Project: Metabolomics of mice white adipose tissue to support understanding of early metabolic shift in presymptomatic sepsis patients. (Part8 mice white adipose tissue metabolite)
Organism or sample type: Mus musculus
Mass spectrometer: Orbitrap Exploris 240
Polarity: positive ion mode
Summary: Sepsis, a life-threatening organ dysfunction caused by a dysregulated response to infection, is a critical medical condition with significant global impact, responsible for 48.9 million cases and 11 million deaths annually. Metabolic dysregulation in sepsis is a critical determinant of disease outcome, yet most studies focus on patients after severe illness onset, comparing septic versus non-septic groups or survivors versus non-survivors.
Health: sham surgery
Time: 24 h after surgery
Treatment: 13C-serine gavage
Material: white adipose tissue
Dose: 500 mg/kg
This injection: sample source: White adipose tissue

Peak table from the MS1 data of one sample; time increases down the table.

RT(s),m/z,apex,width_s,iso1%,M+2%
403,269.147,3.2e5,4,-,-
403,167.107,2.7e5,10,-,-
403,185.117,2.6e5,11,-,-
404,687.404,1.1e6,3,-,-
404,617.333,8.8e5,3,-,-
404,275.113,6.2e5,6,-,-
404,407.265,6.1e5,6,-,-
404,527.791,5.5e5,3,-,-
404,673.672,4.4e5,3,99,-
404,877.455,4.0e5,3,-,-
404,625.987,4.0e5,3,-,-
404,702.717,3.9e5,3,133,-
404,417.234,3.4e5,3,-,-
404,705.780,3.1e5,3,-,-
404,223.154,2.9e5,5,-,-
404,641.317,2.7e5,3,99,-
404,705.378,2.2e5,4,-,-
404,631.360,1.8e5,5,-,-
405,352.187,9.5e5,3,-,-
405,357.215,6.5e5,3,-,-
405,713.423,5.5e5,3,-,-
405,366.202,4.9e5,5,-,-
405,524.830,4.6e5,5,77,-
405,421.245,4.5e5,3,-,-
405,573.306,3.8e5,3,-,-
405,380.218,3.6e5,4,-,-
405,227.022,3.1e5,6,-,-
405,699.387,2.9e5,5,82,-
405,721.418,2.6e5,3,-,-
405,508.288,2.5e5,3,-,-
405,682.411,2.5e5,3,-,-
405,402.200,2.5e5,3,-,-
405,388.185,1.9e5,3,-,-
405,525.299,1.1e6,3,61,-
405,243.170,8.6e5,3,-,-
405,474.942,8.4e5,3,86,-
405,336.192,8.3e5,3,-,-
405,584.319,6.9e5,3,-,-
405,387.297,5.7e5,4,-,-
405,709.384,5.7e5,3,84,-
405,405.215,5.6e5,4,-,-
405,514.793,5.2e5,3,-,-
405,340.259,4.4e5,3,-,-
405,180.102,4.1e5,3,-,-
405,206.154,3.8e5,3,-,-
405,132.102,3.8e5,4,-,-
405,707.883,3.6e5,5,-,-
405,107.085,3.3e5,4,-,-
405,310.150,2.8e5,4,-,-
405,737.905,2.7e5,4,-,-
405,710.940,1.8e5,3,-,-
406,86.096,9.6e5,3,-,-
406,591.314,7.4e5,3,42,-
406,581.328,4.1e5,6,-,-
406,707.847,3.8e5,3,-,-
406,166.086,2.8e5,3,-,-
406,636.337,2.6e5,4,-,-
406,460.276,2.5e5,5,-,-
406,708.010,2.5e5,7,-,-
406,391.201,2.3e5,4,-,-
406,646.367,2.0e5,5,-,-
406,215.125,1.8e5,4,-,-
407,362.208,9.0e5,3,-,-
407,429.271,8.9e5,3,-,-
407,685.790,5.4e5,3,-,-
407,193.143,4.4e5,5,-,-
407,753.399,4.1e5,3,-,-
407,625.368,3.6e5,3,-,-
407,233.102,3.4e5,5,-,-
407,707.977,3.1e5,3,-,-
407,731.679,3.0e5,3,-,-
407,315.105,2.8e5,5,-,-
407,530.330,1.3e6,3,-,-
407,500.356,6.6e5,3,-,-
407,628.361,5.3e5,3,80,-
407,613.333,5.1e5,3,72,-
407,433.246,4.7e5,6,-,-
407,732.391,3.0e5,3,-,-
407,708.754,2.9e5,5,-,-
407,859.736,1.6e5,3,-,-
408,572.814,1.6e6,3,63,-
408,271.109,1.1e6,3,-,-
408,423.258,7.3e5,3,-,-
408,595.849,6.4e5,3,-,-
408,515.296,5.7e5,5,66,-
408,597.344,5.2e5,3,-,-
408,346.234,5.0e5,3,-,-
408,663.899,4.3e5,3,-,-
408,529.279,3.3e5,4,87,-
408,694.391,3.1e5,3,-,-
408,744.409,2.4e5,5,-,-
408,746.395,2.2e5,4,-,-
408,117.091,2.0e5,8,-,-
408,488.273,1.6e5,5,-,-
409,352.221,1.5e6,3,-,-
409,277.158,1.4e6,3,-,-
409,188.093,1.3e6,3,-,-
409,199.144,5.3e5,3,-,-
409,488.308,4.8e5,3,-,-
409,394.234,4.2e5,3,-,-
409,786.408,3.3e5,4,-,-
409,415.255,1.9e5,5,-,-
409,691.876,4.9e5,4,75,-
409,534.622,4.7e5,3,-,-
409,521.336,3.3e5,3,-,-
409,665.356,1.8e5,3,-,-
410,608.385,1.2e6,3,-,-
410,495.239,9.1e5,3,-,-
410,411.201,9.1e5,3,-,-
410,417.271,4.3e5,4,-,-
410,423.227,3.4e5,3,-,-
410,673.390,3.1e5,3,-,-
410,125.096,2.3e5,19,-,-
410,127.075,1.6e5,4,-,-
411,696.796,1.5e6,3,-,-
411,557.334,1.4e6,2,34,-
411,696.596,1.2e6,3,-,-
411,338.205,1.0e6,3,-,-
411,604.010,1.0e6,3,116,-
411,870.493,8.9e5,3,-,-
411,564.351,8.9e5,3,-,-
411,696.396,8.1e5,3,-,-
411,188.128,7.6e5,3,-,-
411,870.743,7.3e5,3,-,-
411,580.664,7.2e5,3,59,-
411,696.996,6.7e5,3,-,-
411,498.832,6.1e5,3,59,-
411,719.146,5.3e5,3,-,-
411,580.831,5.1e5,5,-,-
411,407.266,5.0e5,5,-,-
411,572.341,4.1e5,3,-,-
411,153.091,3.7e5,4,-,-
411,470.298,3.7e5,3,-,-
411,697.196,3.3e5,3,-,-
411,152.107,3.0e5,3,-,-
411,673.791,3.0e5,3,-,-
411,719.399,3.0e5,3,-,-
411,439.253,2.4e5,3,-,-
411,202.144,2.4e5,3,-,-
411,492.280,2.1e5,3,-,-
411,104.963,1.8e5,143,-,-
411,387.260,1.1e6,3,-,-
411,442.234,1.1e6,3,-,-
411,855.096,9.1e5,2,-,-
411,714.388,8.2e5,3,112,-
411,302.207,7.3e5,3,-,-
411,818.402,6.2e5,3,81,-
411,409.242,4.7e5,3,-,-
411,324.190,4.1e5,3,-,-
411,759.414,3.0e5,3,-,-
411,855.765,3.0e5,3,-,-
411,648.364,2.9e5,3,-,-
411,232.154,2.8e5,3,-,-
411,141.091,1.7e5,3,-,-
412,811.748,1.3e6,3,136,-
412,155.107,9.9e5,4,-,-
412,500.356,7.7e5,4,-,-
412,855.429,6.7e5,3,-,-
412,618.324,5.0e5,3,-,-
412,403.255,3.2e5,4,-,-
412,430.266,3.1e5,3,-,-
413,226.141,9.8e5,4,-,-
413,652.412,7.5e5,3,-,-
413,173.117,4.7e5,3,-,-
413,372.189,4.7e5,3,-,-
413,109.101,4.0e5,8,-,-
413,687.366,2.7e5,3,-,-
413,582.659,1.2e6,3,82,-
413,763.081,7.4e5,3,-,-
413,817.086,4.9e5,3,-,-
413,413.276,4.6e5,3,-,-
413,580.304,4.5e5,3,-,-
414,373.245,1.4e6,5,-,-
414,364.223,1.3e6,3,-,-
414,200.128,1.3e6,3,-,-
414,359.229,1.0e6,4,-,-
414,694.710,9.2e5,5,-,-
414,571.319,7.5e5,3,-,-
414,761.089,6.5e5,3,149,-
414,395.226,5.1e5,3,-,-
415,316.223,1.0e6,3,-,-
415,331.163,1.0e6,3,-,-
415,702.781,9.4e5,3,-,-
415,332.218,9.0e5,2,-,-
415,764.401,8.0e5,3,-,-
415,407.229,7.8e5,3,-,-
415,726.041,6.5e5,3,-,-
415,348.195,6.0e5,4,-,-
415,680.696,5.9e5,3,-,-
415,95.085,4.0e5,7,-,-
415,641.326,4.0e5,4,-,-
415,146.118,1.3e6,3,-,-
415,456.282,1.3e6,3,-,-
415,619.344,1.3e6,3,-,-
415,526.303,7.9e5,3,-,-
415,726.175,5.9e5,3,-,-
415,717.058,3.6e5,4,-,-
415,640.829,3.1e5,5,-,-
416,362.211,1.6e6,3,-,-
416,350.208,1.4e6,3,-,-
416,680.787,9.9e5,3,-,-
416,536.316,9.2e5,3,-,-
416,694.778,5.9e5,6,-,-
416,673.031,4.5e5,7,-,-
417,588.872,1.2e6,3,72,-
417,276.181,1.1e6,3,-,-
417,435.260,1.1e6,4,-,-
417,557.828,7.0e5,4,65,-
417,742.587,5.1e5,3,-,-
417,650.674,5.0e5,3,-,-
417,773.466,3.0e5,6,-,-
417,539.645,1.1e6,3,88,-
417,737.051,9.3e5,3,-,-
417,809.466,8.7e5,3,-,-
417,737.381,4.9e5,4,-,-
417,498.804,4.1e5,3,-,-
418,626.345,1.4e6,3,124,-
418,467.196,9.0e5,3,-,-
418,834.792,8.8e5,3,148,-
418,627.098,6.4e5,3,-,-
418,719.424,4.9e5,3,-,-
419,415.292,8.9e5,5,-,-
419,374.229,5.2e5,4,-,-
419,687.071,4.8e5,3,92,-
419,833.344,6.9e5,3,-,-
419,696.647,6.1e5,5,-,-
419,346.234,6.1e5,6,-,-
419,593.347,4.2e5,3,-,-
420,710.516,1.6e6,3,-,-
420,712.868,1.6e6,3,-,-
420,661.550,1.6e6,3,124,-
420,247.111,1.5e6,3,-,-
420,907.013,1.5e6,3,-,-
420,712.938,1.4e6,3,-,-
420,831.679,1.3e6,3,-,-
420,712.654,1.3e6,3,56,-
420,831.761,1.2e6,3,-,-
420,767.241,1.2e6,3,-,-
420,901.568,1.2e6,3,-,-
420,906.921,1.2e6,3,-,-
420,906.829,1.1e6,3,-,-
420,710.659,1.0e6,2,-,-
420,708.590,1.0e6,3,-,-
420,907.102,1.0e6,3,-,-
420,709.519,8.5e5,3,-,-
420,833.093,8.0e5,3,-,-
420,831.094,8.0e5,3,-,-
420,760.093,7.7e5,3,-,-
420,84.815,7.5e5,3,-,-
420,759.939,7.4e5,3,-,-
420,762.323,7.3e5,3,-,-
420,907.194,7.3e5,4,-,-
420,213.160,7.0e5,6,-,-
420,712.583,6.9e5,3,-,-
420,712.510,6.5e5,3,-,-
420,710.874,6.2e5,6,-,-
420,762.244,5.7e5,5,-,-
420,734.412,5.5e5,5,-,-
420,618.889,5.4e5,3,-,-
420,421.243,5.1e5,5,-,-
420,711.873,5.1e5,3,-,-
420,203.086,5.0e5,11,-,-
420,823.100,4.9e5,3,-,-
420,820.765,4.8e5,3,-,-
420,833.260,4.8e5,4,-,-
420,771.622,4.7e5,4,-,-
420,760.171,4.4e5,5,-,-
421,831.179,1.6e6,3,137,-
421,906.740,1.6e6,3,-,-
421,767.859,1.5e6,3,-,-
421,828.021,1.3e6,3,84,-
421,769.089,1.3e6,3,-,-
421,766.398,1.3e6,3,-,-
421,762.171,1.3e6,3,-,-
421,710.589,1.3e6,5,-,-
421,828.103,1.2e6,3,137,-
421,661.950,1.2e6,3,-,-
421,113.060,1.1e6,4,-,-
421,709.447,1.1e6,3,-,-
421,903.837,1.1e6,3,-,-
421,904.108,1.0e6,3,-,-
421,766.785,1.0e6,3,-,-
421,766.475,1.0e6,3,-,-
421,826.437,9.3e5,3,-,-
421,762.093,9.1e5,3,-,-
421,769.164,8.9e5,3,-,-
421,825.768,8.8e5,5,-,-
421,762.016,8.8e5,3,-,-
421,766.708,8.5e5,3,-,-
421,769.241,8.4e5,3,-,-
421,618.350,8.2e5,3,-,-
421,828.353,7.0e5,5,-,-
421,832.096,6.8e5,3,-,-
421,710.230,6.7e5,3,-,-
421,769.549,6.6e5,5,-,-
421,825.848,6.4e5,3,-,-
421,830.181,6.4e5,4,115,-
421,906.558,6.3e5,3,-,-
421,830.095,6.3e5,3,121,-
421,830.264,6.2e5,4,-,-
421,830.928,5.6e5,3,-,-
421,718.230,5.5e5,7,-,-
421,399.260,5.3e5,3,-,-
421,830.348,5.2e5,4,117,-
421,771.777,5.1e5,3,-,-
421,833.177,4.3e5,3,-,-
421,711.944,4.3e5,3,-,-
421,390.740,1.0e6,2,-,-
421,766.631,7.5e5,4,-,-
421,423.275,7.5e5,3,-,-
421,626.389,7.0e5,3,-,-
421,757.860,4.7e5,4,-,-
421,766.860,4.5e5,3,-,-
422,636.091,4.9e5,3,-,-
422,766.556,4.7e5,5,-,-
422,636.341,3.5e5,3,-,-
423,529.330,1.6e6,3,63,-
423,445.288,7.8e5,2,-,-
423,398.208,4.1e5,3,-,-
423,725.077,1.0e6,4,117,-
423,435.805,3.7e5,3,-,-
423,141.091,3.0e5,5,-,-
423,95.085,2.7e5,16,-,-
423,158.118,2.4e5,3,-,-
424,708.620,1.6e6,3,120,-
424,581.319,9.0e5,3,-,-
424,944.489,8.3e5,3,163,-
424,467.302,7.4e5,3,-,-
424,387.261,7.4e5,3,-,-
424,567.298,6.7e5,3,-,-
424,617.328,6.2e5,3,-,-
424,203.121,5.6e5,3,-,-
424,581.988,5.0e5,3,-,-
424,567.097,4.7e5,3,-,-
424,364.234,4.4e5,3,-,-
424,366.203,2.2e5,3,-,-
424,790.450,2.1e5,3,-,-
424,217.107,1.6e5,7,-,-
425,325.222,9.1e5,5,-,-
425,400.221,6.1e5,3,-,-
425,789.850,4.6e5,3,-,-
425,673.865,3.0e5,3,-,-
425,350.207,2.2e5,3,-,-
425,846.067,8.2e5,4,-,-
425,489.315,6.9e5,3,-,-
425,845.866,6.5e5,3,78,-
425,471.305,6.2e5,3,-,-
425,775.862,5.4e5,3,-,-
425,940.072,4.6e5,3,-,-
425,789.650,4.5e5,3,-,-
425,705.306,3.9e5,3,-,-
425,818.848,3.8e5,3,-,-
425,417.250,3.7e5,3,-,-
425,769.609,3.3e5,3,-,-
425,790.924,3.0e5,4,-,-
425,775.721,2.8e5,4,-,-
425,777.419,2.4e5,5,-,-
425,909.831,2.2e5,5,-,-
425,165.091,1.8e5,13,-,-
425,705.556,1.8e5,3,-,-
426,770.518,1.3e6,4,-,-
426,770.609,1.2e6,4,-,-
426,770.699,1.2e6,3,-,-
426,281.184,1.1e6,4,-,-
426,706.475,9.7e5,3,-,-
426,845.966,9.0e5,3,52,-
426,769.151,8.9e5,3,-,-
426,769.061,8.7e5,3,-,-
426,605.363,8.6e5,3,41,-
426,706.309,8.5e5,3,-,-
426,769.244,8.4e5,4,69,-
426,769.426,8.3e5,3,-,-
426,847.470,7.8e5,3,-,-
426,770.336,7.8e5,3,-,-
426,769.335,7.7e5,3,-,-
426,605.112,7.7e5,3,79,-
426,706.392,7.3e5,5,24,65
426,846.166,7.0e5,4,41,30
426,770.792,6.8e5,3,-,-
426,449.276,6.8e5,4,-,-
426,847.368,6.6e5,3,-,-
426,705.224,6.2e5,3,-,-
426,706.224,6.1e5,4,106,-
426,847.669,5.6e5,3,-,-
426,769.516,5.4e5,3,-,-
426,847.568,5.3e5,3,-,-
426,819.048,5.1e5,3,-,-
426,770.972,5.1e5,3,-,-
426,939.962,4.9e5,3,-,-
426,770.880,4.6e5,3,-,-
426,847.266,4.6e5,3,128,-
426,818.948,4.5e5,3,76,-
426,819.149,4.2e5,4,-,-
426,706.724,4.2e5,4,-,-
426,146.118,4.0e5,5,-,-
426,86.096,3.8e5,4,-,-
426,707.140,3.7e5,4,-,-
426,772.603,3.7e5,3,-,-
426,744.679,3.7e5,3,-,-
426,771.065,3.7e5,4,-,-
